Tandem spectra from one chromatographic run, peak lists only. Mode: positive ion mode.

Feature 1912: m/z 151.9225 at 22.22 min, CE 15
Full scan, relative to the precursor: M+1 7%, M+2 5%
115.450 (100)

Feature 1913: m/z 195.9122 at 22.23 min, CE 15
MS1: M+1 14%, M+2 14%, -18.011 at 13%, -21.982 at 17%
104.963 (100), 118.925 (28), 120.952 (62), 134.903 (30), 136.046 (36), 138.037 (38), 162.945 (28), 166.072 (53)

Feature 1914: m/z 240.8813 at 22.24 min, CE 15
113.964 (40), 125.000 (25), 132.926 (40), 133.901 (25), 136.907 (27), 144.076 (26), 148.907 (35), 149.896 (33), 149.905 (33), 162.906 (43), 164.924 (23), 167.916 (28), 170.912 (25), 172.863 (82), 179.931 (42), 189.859 (27), 194.915 (60), 205.876 (30), 209.874 (52), 212.090 (100), 215.250 (52), 220.882 (35)

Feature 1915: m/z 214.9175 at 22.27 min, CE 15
153.914 (69), 156.893 (100), 158.930 (62), 201.113 (69), 203.084 (88)

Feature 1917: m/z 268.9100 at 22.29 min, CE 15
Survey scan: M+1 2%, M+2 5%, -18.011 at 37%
115.864 (56), 134.949 (46), 136.063 (29), 140.959 (58), 142.063 (40), 143.077 (35), 146.193 (48), 150.013 (42), 154.866 (40), 164.927 (60), 171.082 (44), 171.856 (62), 192.873 (44), 193.879 (44), 198.176 (46), 204.911 (43), 208.888 (39), 209.871 (100), 212.886 (54), 225.964 (48), 227.884 (46), 227.897 (31), 229.103 (50), 229.841 (33), 234.852 (88), 237.916 (44), 246.896 (50), 248.208 (48)

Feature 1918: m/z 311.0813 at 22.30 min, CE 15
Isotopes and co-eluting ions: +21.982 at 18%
172.855 (8), 184.837 (7), 186.913 (7), 189.848 (12), 189.885 (9), 192.870 (8), 192.876 (8), 194.863 (10), 205.866 (7), 209.872 (100), 209.883 (14), 210.884 (8), 211.043 (13), 211.868 (8), 211.877 (16), 212.891 (21), 213.268 (15), 220.877 (9), 227.880 (28), 227.888 (24), 231.840 (9), 244.872 (8), 249.827 (9), 251.903 (15), 254.753 (8), 256.823 (11), 269.909 (10), 276.823 (7)

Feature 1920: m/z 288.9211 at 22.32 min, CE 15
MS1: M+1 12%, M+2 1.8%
120.883 (24), 128.898 (55), 132.904 (69), 134.894 (39), 144.866 (23), 149.906 (29), 151.895 (39), 172.866 (29), 178.073 (37), 188.838 (32), 191.867 (26), 193.866 (31), 201.869 (42), 202.897 (24), 207.822 (24), 207.875 (32), 209.877 (100), 210.870 (82), 211.858 (40), 212.873 (70), 215.826 (26), 215.869 (29), 228.892 (97), 229.871 (97), 232.920 (26), 250.919 (26), 274.847 (24), 285.358 (26)

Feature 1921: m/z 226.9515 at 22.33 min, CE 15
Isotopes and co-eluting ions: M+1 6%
132.906 (62), 134.910 (24), 148.907 (46), 149.908 (61), 150.907 (100), 150.913 (21), 152.898 (26), 156.889 (23), 164.926 (20), 167.871 (23), 170.871 (28), 178.872 (27), 187.885 (22)

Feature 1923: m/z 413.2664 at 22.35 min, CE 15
127.984 (53), 131.168 (44), 134.940 (46), 136.059 (49), 137.066 (49), 144.930 (42), 215.196 (42), 217.866 (51), 236.899 (49), 236.963 (49), 248.825 (53), 249.837 (44), 256.846 (96), 258.838 (49), 262.863 (62), 263.767 (42), 264.798 (62), 281.798 (100), 281.817 (47), 309.794 (49), 326.275 (44), 327.817 (49), 328.804 (78), 342.176 (49), 350.761 (44), 355.809 (86), 355.907 (64), 377.785 (44)

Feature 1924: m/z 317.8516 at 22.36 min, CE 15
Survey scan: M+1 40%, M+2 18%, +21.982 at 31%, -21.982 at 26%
115.056 (32), 127.888 (36), 128.985 (25), 132.906 (32), 151.949 (47), 168.879 (37), 169.104 (31), 169.933 (44), 172.864 (32), 174.904 (46), 184.891 (97), 196.868 (31), 213.843 (31), 215.827 (47), 216.876 (41), 218.870 (29), 229.897 (27), 240.881 (100), 240.917 (34), 250.839 (36), 251.002 (27), 260.891 (80), 262.866 (54), 276.920 (54), 278.094 (34), 290.755 (44), 295.251 (34), 316.137 (25)

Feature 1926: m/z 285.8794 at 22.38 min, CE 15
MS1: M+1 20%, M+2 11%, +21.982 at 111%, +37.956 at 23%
112.923 (10), 122.949 (8), 127.090 (11), 127.874 (9), 128.870 (17), 130.896 (15), 145.106 (8), 160.914 (18), 171.867 (8), 177.075 (10), 187.829 (11), 191.861 (10), 192.868 (14), 192.874 (11), 193.848 (9), 196.854 (14), 207.878 (21), 209.872 (100), 210.873 (22), 210.889 (9), 211.866 (19), 214.858 (16), 225.882 (14), 227.883 (40), 228.845 (10), 229.872 (33), 263.150 (9), 270.902 (23)

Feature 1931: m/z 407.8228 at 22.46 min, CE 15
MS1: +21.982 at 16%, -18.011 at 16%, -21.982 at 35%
127.885 (41), 132.906 (34), 136.064 (37), 139.992 (33), 140.068 (29), 206.900 (70), 260.791 (43), 262.835 (44), 264.214 (36), 264.795 (80), 265.833 (36), 267.808 (47), 278.820 (30), 280.809 (47), 291.829 (27), 295.839 (27), 322.765 (34), 322.831 (100), 323.828 (59), 329.786 (34), 345.212 (50), 349.747 (34), 349.758 (51), 351.191 (51), 351.256 (36), 352.764 (44), 371.811 (30), 389.765 (33)

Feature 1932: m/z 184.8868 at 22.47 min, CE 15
122.956 (57), 127.033 (100)

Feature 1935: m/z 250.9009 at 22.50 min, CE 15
132.902 (100), 133.913 (41), 134.920 (39), 148.910 (21), 149.903 (24), 154.945 (47), 162.077 (39), 168.924 (33), 169.862 (40), 176.899 (64), 182.934 (36), 187.014 (23), 188.975 (29), 192.068 (26), 192.900 (26), 193.903 (21), 195.914 (21), 200.929 (33), 207.119 (23), 209.865 (29), 210.074 (46), 225.885 (26), 235.133 (26)

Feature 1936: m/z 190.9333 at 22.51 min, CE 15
104.960 (26), 107.049 (53), 116.933 (12), 132.904 (100), 133.909 (21), 135.044 (35), 141.980 (28), 148.058 (12), 150.917 (56), 154.973 (17), 168.919 (11)

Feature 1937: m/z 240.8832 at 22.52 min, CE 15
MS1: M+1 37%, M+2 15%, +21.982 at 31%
113.964 (49), 118.078 (41), 130.912 (25), 133.911 (44), 140.959 (28), 150.912 (100), 150.959 (23), 151.922 (26), 155.860 (28), 156.887 (63), 161.922 (26), 166.062 (75), 186.050 (23), 191.083 (26), 192.876 (32), 193.900 (92), 202.063 (28), 205.879 (55), 205.907 (31), 206.829 (25), 236.796 (22)

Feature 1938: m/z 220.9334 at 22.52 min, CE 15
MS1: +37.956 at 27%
120.907 (91), 128.058 (44), 133.910 (33), 134.920 (47), 135.013 (37), 136.905 (42), 143.074 (63), 148.909 (93), 149.032 (70), 150.913 (100), 151.922 (98), 151.927 (22), 160.878 (49), 169.931 (60), 170.915 (56), 177.049 (56), 181.100 (37), 203.829 (56), 209.012 (40), 218.093 (72)

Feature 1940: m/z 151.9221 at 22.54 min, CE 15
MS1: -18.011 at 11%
107.509 (80), 120.822 (27), 133.299 (100), 135.417 (73), 136.604 (71), 148.595 (37)

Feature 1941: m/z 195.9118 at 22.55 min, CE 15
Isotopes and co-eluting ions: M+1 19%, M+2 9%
120.941 (33), 126.082 (33), 130.903 (17), 132.904 (100), 134.905 (27), 138.952 (20), 152.809 (41), 154.075 (17), 158.972 (16), 182.057 (17)

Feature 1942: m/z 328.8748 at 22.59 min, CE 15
103.055 (30), 110.994 (30), 132.905 (44), 132.990 (61), 135.001 (31), 139.963 (25), 148.933 (42), 164.010 (45), 173.840 (34), 175.015 (70), 189.845 (25), 190.061 (26), 195.975 (50), 198.971 (50), 205.838 (30), 214.830 (31), 214.867 (31), 217.845 (100), 217.981 (36), 232.829 (75), 240.870 (25), 247.098 (30), 271.740 (34), 272.831 (53), 278.857 (30), 287.852 (30), 293.828 (28), 294.861 (52)

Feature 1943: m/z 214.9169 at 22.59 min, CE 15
186.091 (64), 199.897 (100)

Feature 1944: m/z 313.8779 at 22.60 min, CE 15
132.904 (50), 137.064 (88), 156.890 (78), 171.832 (44), 173.842 (60), 188.920 (44), 189.829 (56), 189.847 (42), 190.848 (66), 191.897 (46), 195.880 (100), 209.874 (36), 210.244 (42), 217.864 (88), 219.191 (50), 223.851 (46), 228.130 (76), 229.877 (46), 233.856 (46), 234.885 (54), 247.843 (38), 248.888 (56), 253.844 (70), 255.877 (38), 258.823 (74), 266.936 (40), 270.822 (38), 276.824 (52)

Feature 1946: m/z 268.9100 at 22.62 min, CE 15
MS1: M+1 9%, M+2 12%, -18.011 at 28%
113.873 (24), 115.055 (71), 153.856 (23), 155.083 (54), 156.889 (28), 162.912 (22), 167.870 (22), 185.982 (23), 187.862 (23), 187.972 (34), 189.865 (31), 190.874 (28), 192.864 (23), 192.870 (47), 201.208 (34), 205.860 (64), 208.848 (23), 209.878 (76), 210.872 (41), 210.880 (79), 210.885 (63), 211.874 (28), 212.872 (100), 212.906 (22), 236.859 (27), 250.894 (38), 258.038 (38), 259.808 (26)

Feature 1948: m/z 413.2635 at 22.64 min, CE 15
177.058 (48), 204.854 (27), 211.871 (60), 217.139 (53), 217.843 (33), 219.899 (36), 221.020 (30), 243.212 (100), 249.843 (34), 251.816 (36), 256.979 (36), 260.796 (53), 275.106 (32), 279.810 (36), 286.870 (29), 290.766 (33), 300.799 (37), 301.145 (30), 301.845 (33), 304.309 (44), 324.827 (42), 332.850 (36), 338.754 (33), 343.370 (32), 347.806 (30), 355.792 (40), 356.808 (64), 357.805 (38)

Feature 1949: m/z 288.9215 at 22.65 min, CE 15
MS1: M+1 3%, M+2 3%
131.908 (31), 132.905 (21), 144.867 (26), 149.097 (26), 149.991 (23), 159.080 (49), 187.028 (20), 191.867 (24), 193.095 (24), 194.872 (100), 199.924 (34), 205.917 (21), 206.825 (23), 206.890 (31), 210.870 (33), 211.855 (25), 211.861 (62), 212.868 (23), 214.804 (21), 229.871 (41), 229.878 (21), 231.858 (31), 232.826 (77), 238.868 (23), 251.827 (40), 253.825 (30), 269.901 (40), 286.785 (31)

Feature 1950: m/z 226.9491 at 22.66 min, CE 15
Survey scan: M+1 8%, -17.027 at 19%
119.068 (41), 132.904 (100), 139.861 (38), 149.908 (73), 151.040 (32), 167.913 (39), 168.078 (32), 168.136 (64), 172.068 (41), 185.883 (64), 190.935 (66), 202.071 (39)

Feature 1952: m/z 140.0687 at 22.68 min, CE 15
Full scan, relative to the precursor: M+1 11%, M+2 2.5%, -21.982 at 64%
116.828 (100), 122.043 (31)

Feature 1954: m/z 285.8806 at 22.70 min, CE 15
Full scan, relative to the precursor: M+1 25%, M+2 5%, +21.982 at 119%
111.890 (6), 114.981 (5), 118.949 (9), 124.902 (6), 140.930 (6), 147.903 (6), 158.050 (21), 172.859 (14), 191.860 (12), 192.867 (38), 193.876 (12), 198.930 (6), 199.945 (7), 206.151 (8), 207.879 (6), 208.879 (14), 209.874 (100), 210.203 (6), 210.869 (7), 210.880 (16), 211.873 (10), 227.881 (18), 227.890 (11), 228.883 (6), 230.875 (17), 250.885 (7), 251.864 (6), 270.748 (15)

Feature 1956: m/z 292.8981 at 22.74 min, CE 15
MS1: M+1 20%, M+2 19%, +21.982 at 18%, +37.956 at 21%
109.101 (37), 115.921 (38), 116.932 (50), 150.913 (45), 151.917 (69), 171.075 (69), 174.852 (48), 194.025 (38), 205.119 (57), 209.874 (100), 215.830 (62), 218.822 (38), 227.884 (45), 232.826 (45), 233.834 (76), 237.114 (45), 241.889 (36), 255.880 (36), 263.105 (50), 276.908 (38), 280.847 (33)

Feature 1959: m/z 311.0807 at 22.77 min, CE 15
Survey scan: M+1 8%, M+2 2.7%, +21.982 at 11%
112.902 (3), 116.936 (4), 136.064 (10), 171.836 (4), 173.088 (6), 187.829 (6), 188.858 (3), 189.850 (4), 192.870 (9), 204.881 (4), 205.840 (9), 209.874 (100), 210.874 (17), 210.882 (4), 211.870 (16), 227.884 (26), 228.878 (4), 228.885 (5), 228.948 (4), 240.902 (5), 243.092 (4), 245.893 (4), 246.896 (5), 250.895 (8), 250.902 (11), 251.901 (7), 252.902 (5), 266.847 (4)

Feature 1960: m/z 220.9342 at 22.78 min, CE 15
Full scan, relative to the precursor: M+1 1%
118.919 (100), 123.088 (44), 132.906 (97), 132.926 (90), 133.102 (62), 134.912 (69), 136.059 (69), 136.924 (59), 140.872 (44), 162.912 (44), 178.073 (44), 207.026 (47)

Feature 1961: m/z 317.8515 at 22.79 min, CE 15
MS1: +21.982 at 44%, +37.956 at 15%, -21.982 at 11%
110.975 (67), 114.918 (100), 116.934 (75), 127.937 (35), 136.060 (73), 140.069 (69), 142.069 (40), 144.001 (98), 172.861 (75), 184.895 (58), 195.825 (54), 204.894 (38), 210.838 (38), 211.848 (50), 224.881 (31), 233.832 (76), 242.872 (42), 244.866 (35), 244.877 (42), 246.875 (42), 248.991 (33), 256.824 (42), 257.805 (92), 257.858 (42), 258.896 (50), 260.894 (79), 270.849 (33), 298.852 (33)

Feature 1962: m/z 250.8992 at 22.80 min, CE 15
122.946 (45), 132.906 (48), 134.939 (31), 136.108 (29), 149.906 (32), 149.911 (26), 150.917 (100), 154.918 (32), 154.968 (34), 169.932 (23), 174.903 (23), 175.900 (43), 179.910 (25), 179.916 (58), 190.878 (28), 194.026 (23), 200.929 (22), 204.144 (22), 206.054 (31), 209.927 (32), 219.793 (23), 238.106 (28)

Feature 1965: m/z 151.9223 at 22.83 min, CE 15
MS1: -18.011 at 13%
137.057 (100), 137.979 (52)

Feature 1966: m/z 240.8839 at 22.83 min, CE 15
132.905 (100), 133.910 (39), 140.868 (39), 140.892 (71), 140.965 (34), 151.925 (41), 164.037 (51), 172.859 (56), 187.084 (95), 198.828 (93), 206.874 (80), 224.903 (54)

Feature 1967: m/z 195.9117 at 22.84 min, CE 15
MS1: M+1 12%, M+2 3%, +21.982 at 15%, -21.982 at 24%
136.891 (16), 138.963 (100), 140.910 (26), 146.915 (16), 151.922 (18), 172.912 (19), 185.912 (37)

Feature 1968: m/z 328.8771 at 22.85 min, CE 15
112.925 (23), 136.059 (29), 136.904 (29), 150.911 (51), 182.854 (26), 189.847 (31), 212.873 (20), 217.843 (47), 218.090 (26), 223.823 (24), 223.870 (51), 231.837 (19), 232.834 (74), 240.879 (35), 244.894 (46), 246.881 (24), 249.833 (44), 250.823 (22), 250.836 (31), 252.844 (27), 268.871 (100), 269.842 (48), 269.890 (29), 271.019 (25), 287.851 (55), 288.849 (40), 296.844 (22), 314.706 (26)

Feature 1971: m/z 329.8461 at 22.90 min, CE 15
132.906 (23), 134.901 (30), 149.907 (20), 156.910 (36), 165.874 (27), 191.825 (25), 206.909 (22), 222.847 (23), 223.992 (25), 232.823 (23), 233.136 (37), 234.837 (39), 247.836 (21), 249.830 (22), 249.839 (57), 250.832 (25), 265.831 (35), 266.897 (26), 268.828 (27), 269.841 (100), 270.842 (54), 287.850 (27), 288.848 (36), 288.856 (29), 289.848 (25), 298.754 (30), 307.858 (32), 313.831 (32)

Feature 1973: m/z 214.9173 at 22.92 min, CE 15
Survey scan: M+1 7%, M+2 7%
147.681 (63), 155.864 (100)

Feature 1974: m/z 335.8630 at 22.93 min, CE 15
114.917 (26), 133.908 (29), 151.918 (20), 154.033 (31), 171.865 (21), 180.917 (27), 188.841 (20), 188.913 (41), 190.824 (27), 191.913 (20), 202.826 (28), 204.833 (71), 205.112 (32), 205.844 (31), 206.899 (100), 208.902 (25), 217.865 (26), 218.142 (27), 224.908 (29), 225.948 (40), 232.898 (46), 233.863 (35), 234.865 (46), 252.841 (20), 257.838 (27), 285.865 (31), 296.839 (22), 317.860 (24)

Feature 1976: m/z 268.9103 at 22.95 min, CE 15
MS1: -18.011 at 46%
101.085 (38), 124.973 (32), 132.939 (73), 133.113 (38), 134.894 (100), 135.008 (30), 140.959 (38), 142.903 (43), 159.843 (61), 162.088 (34), 162.907 (38), 168.864 (55), 172.180 (41), 182.900 (59), 195.796 (39), 196.894 (38), 208.898 (56), 208.906 (56), 209.873 (60), 210.879 (57), 211.877 (39), 212.118 (34), 212.882 (48), 224.914 (52), 224.960 (43), 227.884 (35), 228.888 (30), 243.878 (46)

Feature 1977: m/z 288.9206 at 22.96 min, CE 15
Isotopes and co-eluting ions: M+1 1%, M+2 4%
127.969 (42), 128.869 (40), 132.903 (86), 133.896 (68), 138.911 (44), 159.027 (35), 162.939 (37), 171.856 (40), 172.861 (44), 190.863 (59), 192.876 (44), 194.892 (40), 201.882 (42), 206.902 (42), 210.873 (40), 211.871 (79), 212.868 (81), 213.850 (42), 223.867 (64), 225.892 (57), 229.876 (100), 230.856 (40), 230.872 (59), 230.884 (84), 233.834 (53), 247.894 (86), 250.836 (40), 251.834 (44)

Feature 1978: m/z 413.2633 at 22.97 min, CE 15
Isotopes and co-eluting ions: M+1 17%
152.904 (65), 189.014 (34), 204.833 (31), 208.247 (37), 226.816 (48), 240.102 (34), 245.775 (34), 257.179 (31), 262.866 (58), 262.909 (45), 275.759 (45), 283.823 (35), 290.809 (40), 293.800 (34), 295.190 (34), 304.756 (42), 308.845 (34), 312.848 (42), 318.852 (34), 324.793 (50), 327.806 (63), 331.798 (42), 348.984 (32), 350.932 (100), 354.018 (39), 366.762 (34), 394.759 (32), 413.267 (37)

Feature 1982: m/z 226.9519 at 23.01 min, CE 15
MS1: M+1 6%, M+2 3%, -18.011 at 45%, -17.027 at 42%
113.984 (28), 119.063 (40), 126.918 (17), 132.904 (54), 135.907 (17), 135.993 (23), 137.981 (17), 139.917 (29), 147.109 (20), 149.908 (100), 150.916 (25), 151.164 (17), 153.904 (23), 156.889 (22), 161.009 (37), 168.907 (28), 169.869 (16), 171.078 (18), 178.220 (34), 192.937 (21), 192.978 (31), 202.079 (22)

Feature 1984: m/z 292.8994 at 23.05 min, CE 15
109.102 (55), 120.952 (45), 134.901 (73), 138.063 (45), 167.038 (61), 179.868 (48), 188.887 (61), 191.890 (64), 193.845 (45), 196.873 (100), 203.086 (45), 204.076 (45), 209.868 (79), 210.928 (55), 213.087 (45), 216.836 (45), 217.101 (70), 229.897 (55), 233.911 (52), 234.861 (61), 260.787 (94)

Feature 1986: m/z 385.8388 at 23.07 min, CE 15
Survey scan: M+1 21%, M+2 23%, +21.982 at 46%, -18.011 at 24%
136.929 (36), 190.874 (55), 196.029 (100), 218.882 (66), 230.822 (57), 242.008 (83), 250.837 (79), 257.820 (68), 264.798 (38), 265.796 (51), 286.790 (40), 286.866 (49), 287.800 (57), 288.894 (47), 289.758 (43), 291.025 (66), 297.290 (74), 298.813 (68), 299.839 (60), 301.324 (57), 301.802 (40), 321.110 (98), 324.826 (68), 340.791 (81), 341.829 (66), 345.853 (53), 351.792 (43), 366.139 (40)

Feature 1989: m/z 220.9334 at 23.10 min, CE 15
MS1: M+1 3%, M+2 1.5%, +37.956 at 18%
103.055 (78), 103.904 (68), 132.901 (29), 132.906 (54), 133.909 (28), 133.916 (62), 138.916 (41), 151.923 (100), 153.908 (22), 157.894 (44), 165.898 (46)

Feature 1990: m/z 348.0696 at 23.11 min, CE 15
119.899 (14), 124.080 (19), 136.064 (100), 137.053 (14), 137.068 (17), 182.857 (14), 189.868 (16), 196.030 (16), 200.895 (16), 204.837 (81), 249.839 (16), 250.815 (28), 253.850 (18), 257.796 (21), 262.095 (19), 263.853 (28), 266.836 (47), 267.847 (16), 270.816 (18), 274.838 (28), 284.845 (21), 287.847 (53), 289.846 (37), 289.855 (22), 292.796 (15), 295.821 (29), 300.847 (14), 311.836 (36)

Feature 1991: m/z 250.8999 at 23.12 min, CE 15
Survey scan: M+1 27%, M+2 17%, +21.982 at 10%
103.059 (76), 120.955 (68), 132.900 (46), 133.914 (41), 134.893 (41), 135.915 (37), 136.871 (61), 140.915 (54), 149.908 (41), 150.913 (98), 151.917 (30), 151.921 (70), 160.883 (100), 162.880 (54), 169.908 (71), 170.911 (49), 174.116 (51), 178.911 (37), 190.878 (59), 194.906 (44), 195.247 (54), 198.870 (34), 202.871 (59), 203.872 (44), 222.971 (51), 234.950 (39), 235.731 (39), 243.015 (49)

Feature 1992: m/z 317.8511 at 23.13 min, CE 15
144.924 (23), 161.888 (34), 172.869 (33), 174.885 (23), 179.213 (23), 184.887 (27), 191.867 (27), 194.910 (50), 202.886 (90), 204.839 (30), 205.975 (100), 211.832 (37), 212.878 (21), 214.879 (34), 217.858 (30), 218.874 (63), 220.875 (63), 222.861 (23), 229.871 (34), 240.829 (23), 248.850 (23), 248.884 (24), 258.896 (47), 271.854 (21), 272.882 (37), 289.852 (24), 303.212 (30), 308.091 (51)

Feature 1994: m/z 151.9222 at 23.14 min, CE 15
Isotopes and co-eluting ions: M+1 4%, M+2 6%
100.375 (71), 109.595 (97), 113.141 (100), 120.685 (45)

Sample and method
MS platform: Waters SYNAPT G2-S
